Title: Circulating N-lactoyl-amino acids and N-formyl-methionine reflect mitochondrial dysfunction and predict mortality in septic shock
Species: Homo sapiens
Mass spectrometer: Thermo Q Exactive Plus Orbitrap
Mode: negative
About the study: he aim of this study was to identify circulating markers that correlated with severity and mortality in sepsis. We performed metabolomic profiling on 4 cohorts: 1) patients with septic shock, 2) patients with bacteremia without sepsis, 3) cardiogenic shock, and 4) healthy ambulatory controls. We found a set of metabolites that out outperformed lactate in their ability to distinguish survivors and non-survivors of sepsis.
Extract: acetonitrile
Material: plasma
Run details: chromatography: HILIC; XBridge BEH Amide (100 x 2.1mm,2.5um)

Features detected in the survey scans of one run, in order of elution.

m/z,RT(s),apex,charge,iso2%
286.974,396,1.7e5,-,-
322.941,396,1.6e5,-,-
167.021,396,1.6e5,-,-
355.088,396,1.3e5,-,-
306.910,396,1.1e5,-,-
219.062,396,9.9e4,-,-
364.951,396,8.0e4,-,-
388.913,396,8.0e4,-,-
404.944,396,6.5e4,-,-
201.052,398,1.9e5,-,-
166.984,398,1.0e5,-,-
143.915,398,4.9e4,-,-
335.048,399,1.2e6,-,-
289.068,399,4.2e5,-,-
151.013,399,1.1e5,-,-
145.540,401,9.7e5,-,-
347.004,401,4.6e5,1,38
935.194,401,2.7e5,-,-
236.024,401,1.2e5,-,-
643.104,402,1.3e6,1,-
187.072,402,1.1e6,-,-
143.083,402,9.4e5,-,-
159.114,402,9.1e5,-,-
203.104,402,7.3e5,-,-
77.298,402,5.4e5,-,-
114.056,402,5.2e5,-,-
157.098,402,5.2e5,-,-
292.102,402,4.8e5,-,-
86.025,402,4.6e5,-,-
625.115,402,4.0e5,-,-
215.068,402,3.9e5,-,-
426.997,402,3.4e5,-,-
73.023,402,3.1e5,-,-
203.068,402,2.7e5,-,-
174.041,402,2.6e5,-,-
88.040,402,2.5e5,-,-
101.048,402,2.3e5,-,-
87.032,402,1.9e5,-,-
201.088,402,1.9e5,-,-
200.960,402,1.4e5,-,-
100.041,402,1.3e5,-,-
681.050,403,8.9e5,1,-
505.041,403,7.5e5,-,-
989.105,403,7.4e5,-,-
663.061,403,6.1e5,-,-
82.259,403,5.3e5,-,-
369.061,403,4.8e5,-,-
166.510,403,4.3e5,-,-
337.021,403,4.3e5,-,-
168.007,403,3.7e5,-,-
366.987,403,3.6e5,-,-
244.001,403,3.5e5,-,-
169.977,403,3.4e5,-,-
328.829,403,3.4e5,-,-
284.033,403,2.8e5,-,-
86.023,403,2.1e5,-,-
255.233,403,1.9e5,-,-
189.088,403,1.6e5,-,-
74.025,403,1.4e5,-,-
291.154,405,1.9e5,-,-
101.061,406,9.1e5,-,-
397.079,406,7.3e5,1,-
403.100,406,3.9e5,-,-
91.030,406,2.2e5,-,-
348.105,406,2.0e5,-,-
435.046,406,1.3e5,-,-
209.030,407,1.0e6,1,-
92.035,407,8.8e5,-,-
205.035,407,8.3e5,1,-
237.008,407,3.7e5,-,-
391.009,407,2.3e5,-,-
396.083,407,2.1e5,-,-
665.085,407,2.0e5,1,-
188.057,407,1.6e5,-,-
122.022,407,1.3e5,-,-
113.024,407,1.2e5,-,-
703.033,407,1.2e5,-,-
142.996,407,1.1e5,-,-
232.047,407,8.4e4,-,-
130.087,407,8.1e4,-,-
143.108,407,7.5e4,-,-
239.077,407,6.0e4,-,-
165.040,408,1.0e6,1,-
73.030,408,5.9e5,-,-
389.061,408,2.8e5,-,-
219.015,408,2.1e5,-,-
223.020,408,1.6e5,-,-
145.014,408,1.3e5,-,-
115.076,408,1.1e5,-,-
118.999,408,9.8e4,-,-
207.015,408,8.4e4,-,-
189.041,408,7.1e4,-,-
606.160,408,6.9e4,-,-
336.051,408,4.7e4,-,-
120.038,408,4.7e4,-,-
307.079,409,9.0e5,1,-
83.025,409,8.5e5,-,-
235.046,409,7.3e5,1,-
87.009,409,6.3e5,-,-
146.046,409,4.3e5,-,-
433.015,409,3.8e5,1,-
272.071,409,2.3e5,-,-
150.013,409,1.7e5,-,-
687.068,409,1.3e5,-,-
627.139,409,1.2e5,-,-
131.035,409,1.1e5,-,-
331.079,409,9.1e4,-,-
266.089,409,8.2e4,-,-
293.998,409,7.7e4,-,-
250.987,409,7.1e4,-,-
181.045,409,6.3e4,-,-
649.120,409,6.0e4,-,-
519.040,409,5.8e4,-,-
291.158,409,5.5e4,-,-
102.056,409,5.4e4,-,-
227.087,409,4.6e4,-,-
173.009,410,1.2e6,1,-
305.063,410,3.0e5,-,-
294.994,410,3.0e5,-,-
217.035,410,7.8e4,-,-
127.001,410,7.7e4,-,-
290.920,410,7.4e4,-,-
709.050,410,6.9e4,-,-
325.017,410,5.6e4,-,-
725.015,410,5.4e4,-,-
158.989,410,5.1e4,-,-
337.041,410,4.7e4,-,-
99.007,412,1.2e6,1,-
92.035,412,8.7e5,-,-
96.009,412,1.3e5,-,-
407.090,412,6.4e4,-,-
343.053,412,5.5e4,-,-
106.059,412,5.4e4,-,-
335.036,412,5.3e4,-,-
161.009,412,4.7e4,-,-
449.153,413,9.0e5,1,-
191.029,413,4.6e5,-,-
191.027,413,3.9e5,-,-
190.930,413,1.5e5,-,-
224.073,413,1.3e5,-,-
401.069,413,1.2e5,-,-
265.020,413,1.2e5,-,-
141.023,413,1.1e5,-,-
194.027,413,7.2e4,-,-
411.032,413,6.1e4,-,-
473.008,413,5.5e4,-,-
223.082,413,5.0e4,-,-
129.019,414,8.8e5,-,-
357.029,414,2.3e5,-,-
91.030,414,2.3e5,-,-
344.005,414,2.2e5,-,-
261.073,414,1.5e5,-,-
448.989,414,1.2e5,-,-
515.018,414,7.4e4,-,-
191.049,414,6.3e4,-,-
373.003,414,5.2e4,-,-
151.013,414,5.1e4,-,-
103.040,415,3.9e5,-,-
318.094,415,1.3e5,-,-
439.033,415,1.1e5,-,-
563.183,415,9.0e4,-,-
105.019,415,7.0e4,-,-
213.002,415,4.8e4,-,-
342.000,416,4.5e5,-,-
247.057,416,2.1e5,-,-
191.110,416,1.1e5,-,-
122.025,416,1.1e5,-,-
118.942,416,9.3e4,-,-
190.933,416,9.1e4,-,-
143.035,416,6.7e4,-,-
238.093,416,6.5e4,-,-
221.067,418,1.2e5,-,-
503.162,418,1.0e5,-,-
229.047,418,9.3e4,-,-
293.135,418,8.4e4,-,-
470.971,418,6.7e4,-,-
196.976,418,6.2e4,-,-
134.018,418,5.2e4,-,-
341.109,418,5.0e4,-,-
304.079,420,1.0e5,-,-
117.016,420,7.5e4,-,-
253.032,420,6.8e4,-,-
133.014,421,1.2e6,-,-
245.126,421,1.5e5,-,-
296.038,421,1.4e5,-,-
455.007,421,8.4e4,-,-
200.945,421,7.3e4,-,-
163.025,422,2.1e5,1,-
307.151,422,1.3e5,-,-
115.004,422,1.0e5,-,-
249.025,422,9.8e4,-,-
140.012,422,9.4e4,-,-
217.120,422,8.2e4,-,-
313.004,422,8.1e4,-,-
141.023,422,5.6e4,-,-
313.172,422,4.6e4,-,-
155.002,424,1.1e6,-,-
260.999,424,2.7e5,1,10
246.981,424,2.1e5,-,-
300.991,424,7.5e4,-,-
151.984,424,7.4e4,-,-
343.003,424,7.2e4,-,-
240.015,424,5.4e4,-,-
358.976,424,5.3e4,-,-
195.051,425,1.1e6,-,-
120.012,425,2.8e5,-,-
328.985,425,8.0e4,-,-
248.023,425,7.7e4,-,-
283.264,425,7.1e4,-,-
105.047,425,7.0e4,-,-
177.040,425,6.3e4,-,-
83.025,426,6.8e5,1,-
320.062,426,4.9e5,1,-
302.052,426,1.5e5,-,-
103.004,426,1.2e5,-,-
240.001,426,4.6e4,-,-
204.971,429,1.4e5,-,-
196.054,429,8.0e4,1,-
349.089,429,5.5e4,-,-
221.060,430,1.2e5,-,-
286.974,430,8.0e4,-,-
231.135,430,6.7e4,-,-
270.943,430,4.5e4,-,-
722.709,431,1.4e5,2,-
203.104,434,2.8e5,1,-
225.086,434,4.5e4,-,-
155.002,435,1.2e6,-,-
144.976,435,4.8e4,-,-
411.043,439,1.0e5,-,-
182.989,441,4.8e4,-,-
288.132,443,1.8e5,-,-
143.916,443,1.2e5,-,-
261.146,445,7.1e4,-,-
260.125,446,1.8e5,1,-
191.012,451,1.1e5,-,-
665.215,451,6.1e4,1,-
216.920,453,4.7e4,-,-
201.136,454,2.9e5,1,-
91.030,455,2.0e5,-,-
245.151,459,5.6e4,-,-
114.980,460,5.1e4,-,-
200.955,463,8.4e4,-,-
167.021,464,1.8e5,-,-
191.011,469,9.7e4,-,-
320.914,469,6.7e4,-,-
282.958,471,2.8e5,-,-
91.030,471,2.1e5,-,-
364.961,471,1.2e5,-,-
433.026,471,6.3e4,-,-
276.950,471,5.2e4,-,-
342.896,471,4.8e4,-,-
380.935,472,8.7e4,-,-
220.945,472,8.3e4,-,-
298.932,473,2.1e5,-,-
181.010,476,4.6e5,-,-
118.952,476,8.2e4,-,-
78.959,477,9.2e5,-,-
178.973,477,7.2e5,-,-
260.976,477,3.3e5,1,-
262.955,477,9.3e4,-,-
314.906,477,8.4e4,-,-
336.888,478,7.4e4,-,-
183.016,478,5.2e4,-,-
194.947,482,2.0e5,-,-
213.086,482,9.5e4,-,-
255.108,483,4.6e5,1,-
91.030,483,2.0e5,-,-
195.086,483,1.5e5,-,-
375.067,483,1.1e5,-,-
277.090,483,9.4e4,-,-
72.993,483,9.3e4,-,-
216.135,483,8.8e4,-,-
337.111,483,8.7e4,-,-
391.041,483,7.1e4,-,-
413.023,483,5.9e4,-,-
293.063,485,2.7e5,-,-
271.082,485,1.8e5,-,-
369.198,485,6.6e4,-,-
174.102,485,4.6e4,-,-
251.042,487,5.0e4,-,-
182.032,488,3.2e5,-,-
305.048,488,1.1e5,-,-
341.192,488,7.5e4,-,-
145.092,488,5.0e4,-,-
154.062,489,3.2e5,1,-
193.035,489,9.9e4,-,-
155.046,489,9.6e4,-,-
333.079,489,5.4e4,-,-
146.095,489,5.4e4,-,-
159.114,491,7.8e5,1,-
94.981,491,5.9e5,-,-
319.064,491,5.5e5,1,8
107.046,491,9.5e4,-,-
313.089,491,6.3e4,-,-
131.046,491,5.6e4,-,-
347.060,492,8.6e4,-,-
189.125,492,8.6e4,-,-
267.094,492,6.4e4,-,-
313.186,493,1.2e5,1,-
185.091,493,1.2e5,-,-
247.166,493,8.4e4,-,-
385.016,493,7.9e4,-,-
155.002,494,1.3e6,-,-
265.057,494,2.4e5,-,-
227.101,494,2.0e5,-,-
198.918,494,6.8e4,-,-
299.170,494,5.2e4,-,-
216.928,499,2.7e5,-,-
91.030,504,2.1e5,-,-
176.936,509,8.6e4,-,-
91.030,512,2.0e5,-,-
173.130,514,4.5e5,1,-
119.035,522,8.1e5,-,-
91.030,522,2.2e5,-,-
114.936,522,5.6e4,-,-
123.902,522,4.9e4,-,-
78.959,527,7.4e5,-,-
112.040,530,9.5e4,-,-
323.146,530,5.3e4,-,-
567.939,530,5.3e4,-,-
191.011,531,1.0e5,-,-
254.913,532,6.0e4,-,-
196.984,533,4.6e4,-,-
91.030,536,2.2e5,-,-
248.023,536,7.4e4,-,-
561.931,537,6.7e4,-,-
688.997,538,5.4e4,-,-
252.983,538,4.7e4,-,-
343.973,541,1.4e5,-,-
485.936,541,9.8e4,1,-
583.913,541,6.8e4,-,-
463.954,542,2.2e5,-,-
425.998,542,1.9e5,-,-
508.001,542,7.1e4,-,-
88.988,545,5.9e5,-,-
190.036,545,4.1e5,-,-
300.005,545,6.5e4,-,-
342.000,547,1.1e6,1,-
294.994,547,1.3e5,-,-
343.978,547,1.1e5,-,-
313.004,548,7.1e4,-,-
344.017,550,1.2e5,-,-
344.023,550,4.7e4,-,-
190.018,550,4.6e4,-,-
200.986,551,1.9e5,-,-
344.013,551,8.7e4,-,-
461.965,551,8.3e4,-,-
135.030,552,6.5e5,-,-
191.012,552,8.2e4,-,-
293.088,552,7.2e4,-,-
465.991,554,5.4e4,-,-
196.895,554,4.7e4,-,-
273.891,555,7.9e4,-,-
191.012,569,8.1e4,-,-
191.011,571,8.3e4,-,-
91.030,582,2.1e5,-,-
174.947,589,6.8e5,-,-
198.984,591,5.3e4,-,-
91.030,593,1.9e5,-,-
380.935,597,6.7e4,-,-
191.012,597,4.6e4,-,-
91.030,610,1.9e5,-,-
91.030,615,1.8e5,-,-
364.961,619,9.4e4,-,-
278.932,619,6.6e4,-,-
344.004,621,7.5e4,-,-
91.030,627,1.9e5,-,-
116.929,628,9.7e5,-,-
276.895,631,5.1e4,-,-
122.025,632,6.8e4,-,-
263.013,634,9.1e4,-,-
171.066,634,5.7e4,-,-
165.019,635,2.0e5,-,-
256.950,639,7.4e4,-,-
174.947,641,6.0e5,-,-
78.959,645,5.7e5,-,-
91.030,645,1.7e5,-,-
98.949,647,5.2e4,-,-
305.023,653,7.1e4,-,-
122.025,654,6.3e4,-,-
91.030,656,1.6e5,-,-
122.025,661,5.3e4,-,-
174.947,666,6.5e5,-,-
116.929,670,1.2e6,-,-
103.040,675,3.8e5,-,-
78.959,677,6.1e5,-,-
246.950,677,8.3e4,-,-
91.030,678,1.5e5,-,-
116.929,679,1.2e6,-,-
78.959,690,5.7e5,-,-
119.035,697,6.8e5,-,-
174.947,699,7.1e5,-,-
191.011,700,5.0e4,-,-
91.030,708,1.5e5,-,-
78.959,717,5.0e5,-,-
330.902,717,8.2e4,-,-
234.914,718,1.6e5,-,-
91.030,720,1.3e5,-,-
91.030,729,1.3e5,-,-
312.891,733,8.2e4,-,-
